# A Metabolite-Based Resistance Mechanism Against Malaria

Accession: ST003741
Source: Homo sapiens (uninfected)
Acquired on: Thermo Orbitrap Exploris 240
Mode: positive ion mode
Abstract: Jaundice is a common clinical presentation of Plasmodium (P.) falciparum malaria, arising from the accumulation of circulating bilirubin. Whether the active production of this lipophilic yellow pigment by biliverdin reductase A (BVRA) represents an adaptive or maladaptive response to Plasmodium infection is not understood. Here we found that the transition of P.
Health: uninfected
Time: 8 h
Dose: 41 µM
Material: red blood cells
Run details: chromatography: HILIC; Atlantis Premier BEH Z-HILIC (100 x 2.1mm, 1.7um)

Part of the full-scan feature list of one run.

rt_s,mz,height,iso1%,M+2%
907,889.0563,8.0e4,-,-
907,837.8322,7.4e4,106,-
908,840.7780,1.3e5,-,-
908,857.7687,1.1e5,-,-
908,844.7186,9.0e4,-,-
908,470.8109,8.9e4,-,-
908,839.2212,8.6e4,-,-
908,858.2818,1.2e5,-,-
908,798.1040,1.1e5,-,-
908,849.6019,8.8e4,-,-
908,838.4979,8.1e4,-,-
909,840.1103,1.6e5,-,-
909,892.8789,1.5e5,-,-
909,798.9460,1.2e5,-,-
909,798.5786,1.0e5,-,-
909,858.4493,9.2e4,-,-
909,799.6823,8.7e4,-,-
909,758.3497,7.4e4,-,-
909,287.0803,7.3e4,-,-
910,805.5295,1.8e5,-,-
910,887.2898,1.3e5,-,-
910,797.7370,1.2e5,-,-
910,893.6407,1.0e5,-,-
910,888.4677,1.0e5,-,-
910,813.2157,9.7e4,-,-
910,199.9875,8.9e4,-,-
910,798.3685,8.7e4,-,-
910,850.6145,8.3e4,-,-
911,892.2343,1.1e5,-,-
911,885.5206,1.0e5,-,-
911,894.3503,9.5e4,-,-
912,759.9473,1.6e5,-,-
912,798.5268,1.3e5,-,-
912,805.7414,8.6e4,-,-
912,759.8473,8.4e4,-,-
913,797.8945,1.3e5,-,-
913,839.7763,1.2e5,-,-
913,886.5876,1.2e5,-,-
913,847.8300,7.9e4,-,-
914,802.1556,2.0e5,-,-
